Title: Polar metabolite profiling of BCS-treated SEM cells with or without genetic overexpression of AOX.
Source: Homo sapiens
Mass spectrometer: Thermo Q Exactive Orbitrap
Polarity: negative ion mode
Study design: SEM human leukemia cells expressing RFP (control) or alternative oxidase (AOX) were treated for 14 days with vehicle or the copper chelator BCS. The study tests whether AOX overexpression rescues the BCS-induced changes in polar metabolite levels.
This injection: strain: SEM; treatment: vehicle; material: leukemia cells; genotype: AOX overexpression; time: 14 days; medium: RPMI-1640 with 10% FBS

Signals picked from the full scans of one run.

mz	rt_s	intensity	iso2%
390.955	654	6.0e4	-
595.088	654	6.0e4	-
94.030	654	5.9e4	-
439.024	654	5.7e4	-
452.988	656	1.8e5	-
422.976	656	1.2e5	-
152.989	656	5.6e5	-
228.996	656	4.7e5	-
365.084	656	3.7e5	-
157.012	656	2.8e5	-
151.994	656	2.0e5	-
452.982	656	1.8e5	-
310.988	656	1.8e5	-
220.147	656	8.8e4	-
460.004	656	8.4e4	-
466.987	656	7.4e4	-
88.040	656	5.8e4	-
208.018	658	1.1e6	-
135.024	658	5.5e5	-
135.035	658	5.4e5	-
134.988	658	2.8e5	-
438.022	658	1.7e5	-
452.993	658	1.6e5	-
217.035	658	1.2e5	-
262.952	658	9.7e4	-
416.041	658	9.3e4	-
534.969	659	1.2e5	-
75.009	659	1.3e6	-
117.019	659	7.7e5	-
351.038	659	3.3e5	-
209.019	659	2.9e5	-
307.047	659	1.6e5	-
72.993	659	1.0e5	-
422.792	659	9.4e4	-
424.055	659	9.1e4	-
105.757	659	9.0e4	-
366.087	659	9.0e4	-
350.041	659	8.5e4	-
497.055	659	7.9e4	-
535.035	659	6.9e4	-
193.008	659	6.2e4	-
438.982	660	1.4e5	-
261.948	661	1.0e6	-
456.993	661	7.1e5	-
415.037	661	5.4e5	-
135.025	661	4.8e5	-
88.988	661	4.2e5	-
135.072	661	2.6e5	-
736.984	661	2.5e5	-
197.978	661	2.2e5	-
279.051	661	1.9e5	-
182.997	661	1.7e5	-
367.486	661	1.5e5	-
263.944	661	1.1e5	-
363.068	661	1.0e5	-
228.984	661	9.6e4	-
333.066	661	6.2e4	-
239.129	661	5.4e4	-
309.992	661	5.4e4	-
735.982	662	8.0e5	-
135.024	662	4.1e5	-
134.988	662	2.4e5	-
332.062	662	2.3e5	-
737.981	662	1.8e5	-
567.053	662	1.6e5	-
757.968	662	1.0e5	-
795.055	662	8.3e4	-
93.019	662	8.3e4	-
125.002	662	7.1e4	-
152.989	664	5.6e5	-
282.020	664	2.6e5	-
78.959	664	2.4e5	-
392.903	664	1.7e5	-
751.963	664	1.7e5	-
158.925	664	1.2e5	-
517.473	664	1.1e5	-
249.170	664	1.1e5	-
546.969	664	9.6e4	-
573.964	664	8.6e4	-
508.996	664	8.4e4	-
244.961	664	8.2e4	-
587.029	664	6.4e4	-
142.051	664	5.6e4	-
313.079	664	5.5e4	-
352.041	664	5.4e4	-
264.474	665	2.8e5	-
426.021	665	1.3e6	-
528.959	665	9.7e5	-
529.955	665	5.4e5	-
507.992	665	4.5e5	-
134.047	665	3.2e5	-
545.967	665	3.2e5	-
516.973	665	2.2e5	-
90.971	665	1.8e5	-
543.935	665	1.1e5	-
135.038	665	8.5e4	-
549.938	665	7.3e4	-
561.947	665	7.1e4	-
155.108	665	5.4e4	-
378.036	666	9.6e4	-
363.038	667	6.8e5	-
379.032	667	4.3e5	-
587.979	667	2.9e5	-
362.041	667	2.0e5	-
530.959	667	8.1e4	-
189.052	667	6.6e4	-
225.150	667	6.3e4	-
185.987	667	5.7e4	-
402.995	668	3.7e5	-
380.064	668	1.9e5	-
289.115	668	1.2e5	-
346.056	668	8.6e4	-
379.068	668	7.4e4	-
428.026	668	5.4e4	-
625.939	669	8.1e4	-
143.108	670	9.3e5	-
213.007	670	1.7e5	-
158.127	670	1.3e5	-
122.033	670	6.2e4	-
224.028	670	5.5e4	-
425.037	671	4.2e5	-
197.977	671	2.3e5	-
175.035	671	1.4e5	-
319.044	671	1.2e5	-
88.040	671	5.9e4	-
261.966	672	8.5e4	-
123.999	673	8.3e5	-
241.012	673	3.3e5	-
254.991	673	9.1e4	-
580.025	673	8.7e4	-
152.989	674	5.7e5	-
88.988	674	3.0e5	-
132.030	674	2.5e5	-
372.003	674	2.0e5	-
353.009	674	1.6e5	-
127.040	674	8.6e4	-
536.068	674	5.4e4	-
408.031	676	7.1e4	-
102.020	676	5.4e4	-
391.032	677	1.0e6	-
99.009	677	5.4e5	-
87.009	677	4.1e5	-
112.988	677	4.1e5	-
390.036	677	2.5e5	-
112.999	677	7.4e4	-
178.992	677	6.0e4	-
106.996	679	5.8e5	-
407.027	679	4.6e5	-
198.986	679	2.1e5	-
406.031	679	1.4e5	-
197.999	679	1.3e5	-
197.913	679	1.2e5	-
424.041	679	1.1e5	-
239.003	679	8.9e4	-
198.063	679	8.8e4	-
150.002	679	8.7e4	-
134.989	679	7.9e4	-
154.003	679	6.2e4	-
88.988	680	3.9e5	-
429.088	680	5.7e4	-
426.041	680	5.5e4	-
197.977	682	2.8e5	-
138.986	682	6.8e4	-
228.205	682	6.0e4	-
285.073	683	3.7e5	-
533.087	683	6.3e4	-
303.083	683	1.1e6	-
206.030	683	8.6e4	-
146.046	683	6.9e4	-
404.028	683	6.4e4	-
167.005	683	6.4e4	-
408.059	685	8.3e4	-
121.029	685	7.6e5	-
112.988	685	5.2e5	-
184.986	685	1.6e5	-
154.975	685	1.1e5	-
197.974	685	1.1e5	-
135.035	685	1.0e5	-
388.966	685	1.0e5	-
166.015	685	7.5e4	-
92.025	685	6.5e4	-
286.076	685	5.9e4	-
223.134	685	5.7e4	-
118.998	686	1.1e6	-
99.009	686	6.3e5	-
335.006	686	2.0e5	-
198.060	686	1.2e5	-
245.030	686	9.9e4	-
365.036	686	7.2e4	-
257.030	686	6.9e4	-
192.023	686	6.2e4	-
170.009	686	5.7e4	-
129.019	688	1.1e6	-
143.108	688	8.4e5	-
149.009	688	2.6e5	-
108.004	688	2.3e5	-
402.011	688	1.4e5	-
205.160	688	1.2e5	-
425.072	688	1.0e5	-
134.047	688	8.5e4	-
